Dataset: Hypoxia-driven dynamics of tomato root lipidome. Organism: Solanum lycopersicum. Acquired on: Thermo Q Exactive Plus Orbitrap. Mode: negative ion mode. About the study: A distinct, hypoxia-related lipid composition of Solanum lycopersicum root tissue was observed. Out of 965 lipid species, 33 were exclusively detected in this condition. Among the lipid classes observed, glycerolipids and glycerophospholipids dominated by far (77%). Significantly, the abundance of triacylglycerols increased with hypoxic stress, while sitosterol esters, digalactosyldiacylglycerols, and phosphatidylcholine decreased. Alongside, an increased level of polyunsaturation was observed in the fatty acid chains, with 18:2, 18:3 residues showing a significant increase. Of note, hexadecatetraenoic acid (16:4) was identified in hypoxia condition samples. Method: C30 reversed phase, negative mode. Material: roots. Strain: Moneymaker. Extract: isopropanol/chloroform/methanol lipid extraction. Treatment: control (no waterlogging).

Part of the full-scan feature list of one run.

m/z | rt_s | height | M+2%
185.118 | 65 | 6.1e5 | -
419.012 | 65 | 6.1e5 | -
297.171 | 65 | 6.0e5 | -
311.187 | 65 | 5.8e5 | -
375.139 | 65 | 5.7e5 | -
307.155 | 65 | 5.6e5 | -
199.133 | 65 | 5.6e5 | -
230.981 | 65 | 5.0e5 | -
100.925 | 65 | 5.0e5 | -
301.166 | 65 | 4.6e5 | -
166.978 | 65 | 4.6e5 | -
375.022 | 65 | 4.4e5 | -
293.167 | 65 | 4.3e5 | -
115.075 | 65 | 4.3e5 | -
279.161 | 65 | 4.1e5 | -
233.075 | 65 | 4.0e5 | -
285.171 | 65 | 3.9e5 | -
299.187 | 65 | 3.7e5 | -
217.044 | 65 | 3.2e5 | -
459.261 | 65 | 3.1e5 | -
449.211 | 65 | 3.0e5 | -
217.144 | 65 | 2.8e5 | -
371.144 | 65 | 2.7e5 | -
321.171 | 65 | 2.2e5 | -
351.218 | 65 | 2.0e5 | -
259.155 | 65 | 1.8e5 | -
261.071 | 67 | 6.2e5 | -
307.192 | 67 | 4.3e5 | -
347.144 | 67 | 4.1e5 | -
403.170 | 67 | 3.9e5 | -
255.160 | 67 | 3.8e5 | -
245.139 | 67 | 3.4e5 | -
303.118 | 67 | 3.3e5 | -
179.071 | 67 | 3.0e5 | -
319.149 | 67 | 2.9e5 | -
388.207 | 67 | 2.8e5 | -
285.117 | 67 | 2.7e5 | -
213.149 | 67 | 1.9e5 | -
277.145 | 67 | 1.7e5 | -
197.118 | 67 | 1.7e5 | -
427.170 | 67 | 1.7e5 | -
337.203 | 68 | 6.1e5 | -
413.191 | 68 | 5.4e5 | -
409.160 | 68 | 4.1e5 | -
369.229 | 68 | 3.7e5 | -
209.154 | 68 | 3.5e5 | -
357.165 | 68 | 3.1e5 | -
266.005 | 68 | 3.0e5 | -
345.156 | 68 | 2.9e5 | -
373.159 | 68 | 2.9e5 | -
367.213 | 68 | 2.9e5 | -
281.076 | 68 | 2.9e5 | -
287.223 | 68 | 2.3e5 | -
180.066 | 68 | 2.3e5 | -
281.176 | 68 | 2.3e5 | -
319.192 | 68 | 2.0e5 | -
441.222 | 68 | 1.8e5 | -
335.187 | 68 | 1.7e5 | -
355.149 | 68 | 1.7e5 | -
177.091 | 68 | 1.7e5 | -
207.102 | 70 | 6.1e5 | -
329.153 | 70 | 5.7e5 | -
231.160 | 70 | 5.5e5 | -
681.299 | 70 | 5.1e5 | -
315.118 | 70 | 5.1e5 | -
361.160 | 70 | 5.1e5 | -
371.180 | 70 | 5.1e5 | -
331.177 | 70 | 4.6e5 | -
313.239 | 70 | 4.4e5 | -
499.264 | 70 | 4.3e5 | -
475.264 | 70 | 4.0e5 | -
296.151 | 70 | 3.8e5 | -
559.286 | 70 | 3.3e5 | -
493.318 | 70 | 3.2e5 | -
399.239 | 70 | 3.2e5 | -
211.134 | 70 | 3.1e5 | -
395.244 | 70 | 3.0e5 | -
379.215 | 70 | 3.0e5 | -
411.175 | 70 | 2.8e5 | -
285.207 | 70 | 2.7e5 | -
393.085 | 70 | 2.7e5 | -
283.192 | 70 | 2.7e5 | -
269.176 | 70 | 2.7e5 | -
336.074 | 70 | 2.7e5 | -
329.197 | 70 | 2.6e5 | -
207.139 | 70 | 2.2e5 | -
384.203 | 70 | 2.2e5 | -
499.228 | 70 | 2.0e5 | -
402.223 | 70 | 1.9e5 | -
331.150 | 70 | 1.8e5 | -
245.176 | 70 | 1.7e5 | -
356.208 | 70 | 1.7e5 | -
479.202 | 70 | 1.4e5 | -
112.988 | 70 | 1.0e5 | -
195.139 | 72 | 5.8e5 | -
201.149 | 72 | 5.2e5 | -
194.082 | 72 | 5.1e5 | -
414.077 | 72 | 4.8e5 | -
146.923 | 72 | 4.7e5 | -
242.082 | 72 | 4.1e5 | -
223.170 | 72 | 3.3e5 | -
271.192 | 72 | 2.4e5 | -
215.165 | 72 | 2.4e5 | -
261.115 | 72 | 1.8e5 | -
222.878 | 72 | 1.5e5 | -
355.113 | 72 | 1.4e5 | -
457.218 | 72 | 1.3e5 | -
385.160 | 72 | 1.2e5 | -
106.917 | 72 | 1.1e5 | -
381.226 | 73 | 5.7e5 | -
384.276 | 73 | 5.5e5 | -
313.166 | 73 | 4.5e5 | -
314.973 | 73 | 4.0e5 | -
691.379 | 73 | 3.3e5 | -
501.244 | 73 | 2.9e5 | -
409.219 | 73 | 2.1e5 | -
118.945 | 73 | 1.6e5 | -
497.249 | 73 | 1.3e5 | -
443.202 | 75 | 5.2e5 | -
136.891 | 75 | 4.8e5 | -
512.192 | 75 | 4.0e5 | -
174.828 | 75 | 3.7e5 | -
326.756 | 75 | 2.2e5 | -
419.190 | 75 | 2.2e5 | -
243.033 | 75 | 2.0e5 | -
328.753 | 75 | 1.9e5 | -
324.758 | 75 | 1.8e5 | -
288.031 | 75 | 1.7e5 | -
182.859 | 75 | 1.6e5 | -
115.915 | 75 | 1.5e5 | -
299.223 | 75 | 1.5e5 | -
176.825 | 75 | 1.2e5 | -
135.894 | 76 | 1.7e5 | -
431.897 | 76 | 1.3e5 | -
233.067 | 76 | 1.2e5 | -
181.071 | 76 | 1.0e5 | -
248.850 | 76 | 9.8e4 | -
184.857 | 76 | 9.2e4 | -
479.238 | 76 | 7.3e4 | -
146.922 | 78 | 5.2e5 | -
293.140 | 78 | 1.6e5 | -
278.026 | 78 | 1.3e5 | -
312.146 | 78 | 1.2e5 | -
369.154 | 78 | 1.2e5 | -
163.897 | 78 | 1.1e5 | -
285.165 | 78 | 9.3e4 | -
190.889 | 78 | 8.4e4 | -
394.188 | 79 | 6.7e5 | -
237.150 | 79 | 3.8e5 | -
554.171 | 79 | 2.6e5 | -
660.343 | 79 | 2.0e5 | -
334.166 | 79 | 1.1e5 | -
178.977 | 79 | 9.8e4 | -
483.233 | 81 | 2.4e5 | -
115.915 | 83 | 1.5e5 | -
477.222 | 83 | 1.3e5 | -
144.916 | 83 | 1.0e5 | -
293.213 | 84 | 3.4e5 | -
277.946 | 84 | 2.5e5 | -
279.164 | 84 | 1.6e5 | -
400.194 | 84 | 1.1e5 | -
157.123 | 84 | 1.1e5 | -
385.203 | 84 | 9.0e4 | -
379.170 | 84 | 8.8e4 | -
357.031 | 84 | 6.7e4 | -
225.034 | 84 | 6.4e4 | -
439.207 | 84 | 5.9e4 | -
289.138 | 86 | 6.6e5 | -
130.928 | 86 | 3.5e5 | -
258.057 | 86 | 2.0e5 | -
277.145 | 86 | 1.4e5 | -
146.922 | 88 | 5.2e5 | -
196.921 | 88 | 1.8e5 | -
195.023 | 88 | 1.0e5 | -
305.049 | 88 | 8.1e4 | -
265.284 | 88 | 7.7e4 | -
150.990 | 88 | 7.3e4 | -
594.161 | 88 | 6.8e4 | -
116.034 | 88 | 6.7e4 | -
224.880 | 88 | 5.8e4 | -
239.067 | 89 | 3.5e5 | -
265.129 | 89 | 7.6e4 | -
299.123 | 89 | 7.0e4 | -
238.153 | 89 | 6.5e4 | -
150.915 | 89 | 5.9e4 | -
359.208 | 91 | 4.4e5 | -
365.074 | 91 | 2.1e5 | -
115.915 | 91 | 1.7e5 | -
286.052 | 91 | 1.7e5 | -
350.047 | 91 | 1.7e5 | -
583.289 | 91 | 1.6e5 | -
290.142 | 91 | 1.3e5 | -
591.215 | 91 | 1.1e5 | -
531.304 | 91 | 9.0e4 | -
301.075 | 91 | 8.8e4 | -
197.856 | 91 | 5.9e4 | -
389.191 | 91 | 5.8e4 | -
468.146 | 94 | 2.7e5 | -
315.254 | 94 | 1.5e5 | -
359.977 | 94 | 1.1e5 | -
320.132 | 94 | 7.7e4 | -
573.235 | 94 | 5.8e4 | -
148.918 | 96 | 3.2e5 | -
194.929 | 96 | 1.6e5 | -
423.149 | 96 | 1.3e5 | -
267.197 | 96 | 1.1e5 | -
346.073 | 96 | 1.1e5 | -
481.202 | 96 | 1.0e5 | -
191.919 | 96 | 7.0e4 | -
628.251 | 96 | 6.8e4 | -
393.250 | 96 | 6.6e4 | -
207.931 | 96 | 5.8e4 | -
439.052 | 97 | 1.6e5 | -
625.232 | 97 | 1.3e5 | -
162.893 | 97 | 1.2e5 | -
471.233 | 97 | 8.5e4 | -
206.883 | 97 | 6.4e4 | -
144.916 | 99 | 1.1e5 | -
485.042 | 99 | 7.7e4 | -
358.977 | 100 | 3.1e5 | -
479.284 | 100 | 9.3e4 | -
545.206 | 100 | 7.8e4 | -
103.930 | 100 | 6.6e4 | -
507.272 | 100 | 6.2e4 | -
431.126 | 102 | 6.1e5 | -
271.065 | 102 | 3.4e5 | -
117.924 | 102 | 3.0e5 | -
180.973 | 102 | 2.5e5 | -
115.916 | 102 | 2.3e5 | -
415.271 | 102 | 2.3e5 | -
219.059 | 102 | 2.2e5 | -
115.880 | 102 | 1.9e5 | -
116.923 | 102 | 1.6e5 | -
314.968 | 102 | 1.5e5 | -
154.973 | 102 | 1.1e5 | -
362.971 | 102 | 1.1e5 | -
171.138 | 102 | 1.0e5 | -
116.887 | 102 | 7.9e4 | -
159.041 | 102 | 7.2e4 | -
116.969 | 102 | 7.0e4 | -
457.254 | 102 | 6.7e4 | -
383.223 | 104 | 5.7e5 | -
425.228 | 104 | 3.7e5 | -
115.924 | 104 | 2.6e5 | -
477.116 | 104 | 1.7e5 | -
158.981 | 104 | 1.2e5 | -
229.181 | 104 | 1.2e5 | -
325.239 | 104 | 1.1e5 | -
116.931 | 104 | 9.8e4 | -
539.220 | 104 | 7.5e4 | -
459.197 | 104 | 5.6e4 | -
397.227 | 105 | 4.7e5 | -
562.316 | 105 | 2.5e5 | -
515.238 | 105 | 9.4e4 | -
452.094 | 105 | 5.7e4 | -
301.138 | 107 | 3.3e5 | -
417.147 | 107 | 2.9e5 | -
305.150 | 107 | 1.5e5 | -
387.175 | 107 | 7.0e4 | -
144.867 | 107 | 6.5e4 | -
439.243 | 107 | 5.7e4 | -
304.158 | 108 | 4.9e5 | -
316.062 | 108 | 3.6e5 | -
134.921 | 108 | 2.8e5 | -
474.263 | 108 | 2.7e5 | -
483.266 | 108 | 2.6e5 | -
440.151 | 108 | 1.8e5 | -
310.178 | 108 | 1.8e5 | -
611.320 | 108 | 1.5e5 | -
194.035 | 108 | 1.4e5 | -
393.105 | 108 | 1.3e5 | -
144.927 | 108 | 1.1e5 | -
394.146 | 108 | 1.1e5 | -
112.980 | 108 | 1.0e5 | -
395.153 | 108 | 1.0e5 | -
403.206 | 108 | 1.0e5 | -
282.017 | 108 | 9.9e4 | -
597.341 | 108 | 9.9e4 | -
441.110 | 108 | 9.1e4 | -
348.074 | 108 | 8.9e4 | -
463.164 | 108 | 7.4e4 | -
585.211 | 108 | 6.9e4 | -
387.218 | 108 | 6.7e4 | -
691.384 | 108 | 5.8e4 | -
101.940 | 110 | 3.9e5 | -
326.188 | 110 | 3.6e5 | -
190.928 | 110 | 3.4e5 | -
235.926 | 110 | 3.2e5 | -
291.201 | 110 | 2.4e5 | -
115.915 | 110 | 2.3e5 | -
101.923 | 110 | 2.2e5 | -
190.921 | 110 | 2.1e5 | -
380.094 | 110 | 1.7e5 | -
146.938 | 110 | 1.6e5 | -
187.926 | 110 | 1.5e5 | -
144.916 | 110 | 1.4e5 | -
174.926 | 110 | 1.4e5 | -
415.318 | 110 | 1.3e5 | -
272.073 | 110 | 1.1e5 | -
115.925 | 110 | 1.0e5 | -
300.067 | 110 | 1.0e5 | -
431.238 | 110 | 1.0e5 | -
442.108 | 110 | 9.5e4 | -
442.257 | 110 | 8.8e4 | -
315.154 | 110 | 8.3e4 | -
176.913 | 110 | 8.0e4 | -
435.276 | 110 | 7.4e4 | -
409.239 | 110 | 7.4e4 | -
369.244 | 110 | 7.1e4 | -
134.006 | 112 | 2.4e5 | -
463.243 | 112 | 1.9e5 | -
707.378 | 112 | 7.9e4 | -
130.052 | 112 | 7.6e4 | -
147.920 | 113 | 4.3e5 | -
115.879 | 113 | 2.1e5 | -
327.181 | 113 | 1.1e5 | -
504.046 | 113 | 1.1e5 | -
116.886 | 113 | 9.7e4 | -
528.187 | 113 | 9.6e4 | -
467.111 | 113 | 6.9e4 | -
418.150 | 113 | 6.8e4 | -
115.931 | 113 | 6.4e4 | -
360.974 | 115 | 2.3e5 | -
291.161 | 115 | 1.9e5 | -
573.174 | 115 | 1.7e5 | -
131.060 | 115 | 1.6e5 | -
463.137 | 115 | 1.1e5 | -
182.988 | 115 | 1.0e5 | -
423.212 | 115 | 8.7e4 | -
501.100 | 116 | 2.1e5 | 18
146.048 | 116 | 8.7e4 | -
478.210 | 116 | 8.0e4 | -
221.155 | 118 | 5.8e5 | -
312.971 | 118 | 1.7e5 | -
349.160 | 118 | 1.3e5 | -
115.927 | 118 | 5.8e4 | -
627.248 | 120 | 1.6e5 | -
116.924 | 120 | 1.3e5 | -
296.232 | 123 | 2.7e5 | -
599.340 | 123 | 1.5e5 | -
527.184 | 124 | 3.2e5 | -
194.015 | 124 | 1.5e5 | -
159.041 | 124 | 6.7e4 | -
566.338 | 126 | 9.4e4 | -
101.023 | 126 | 5.8e4 | -
381.201 | 128 | 3.5e5 | -
479.285 | 128 | 8.0e4 | -
283.001 | 128 | 7.6e4 | -
504.274 | 128 | 6.3e4 | -
249.150 | 129 | 1.2e5 | -
393.105 | 131 | 1.0e5 | -
625.242 | 132 | 2.3e5 | -
759.445 | 132 | 9.4e4 | -
116.969 | 132 | 8.6e4 | -
112.946 | 132 | 8.3e4 | -
499.297 | 132 | 8.3e4 | -
112.998 | 132 | 7.4e4 | -
503.210 | 132 | 7.1e4 | -
630.267 | 132 | 6.0e4 | -
101.929 | 132 | 5.9e4 | -
438.136 | 132 | 5.9e4 | -
429.186 | 132 | 5.7e4 | -
559.313 | 132 | 5.6e4 | -
431.163 | 134 | 3.0e5 | -
115.879 | 134 | 2.0e5 | -
293.197 | 134 | 9.9e4 | -
549.316 | 134 | 9.4e4 | -
129.935 | 134 | 8.7e4 | -
293.162 | 134 | 7.9e4 | -
293.016 | 134 | 7.5e4 | -
132.872 | 134 | 6.3e4 | -
526.315 | 135 | 2.4e5 | -
441.253 | 135 | 2.1e5 | -
580.255 | 135 | 1.4e5 | -
477.152 | 135 | 1.2e5 | -
305.216 | 135 | 9.3e4 | -
441.110 | 135 | 8.2e4 | -
611.357 | 135 | 6.9e4 | -
293.020 | 135 | 6.7e4 | -
158.911 | 135 | 6.5e4 | -
417.229 | 135 | 5.6e4 | -
629.264 | 137 | 1.3e5 | -
363.175 | 137 | 1.3e5 | -
116.931 | 137 | 8.2e4 | -
461.004 | 137 | 7.6e4 | -
147.926 | 137 | 6.2e4 | -
478.285 | 137 | 6.1e4 | -
433.182 | 137 | 6.0e4 | -
193.931 | 139 | 1.1e5 | -
104.928 | 139 | 6.4e4 | -
330.078 | 139 | 5.7e4 | -
144.865 | 140 | 1.3e5 | -
382.205 | 140 | 1.0e5 | -
495.194 | 140 | 8.3e4 | -
511.189 | 140 | 7.3e4 | -
449.148 | 140 | 6.7e4 | -
468.241 | 142 | 6.8e4 | -
417.095 | 142 | 6.7e4 | -
113.024 | 142 | 6.3e4 | -
631.312 | 142 | 6.2e4 | -
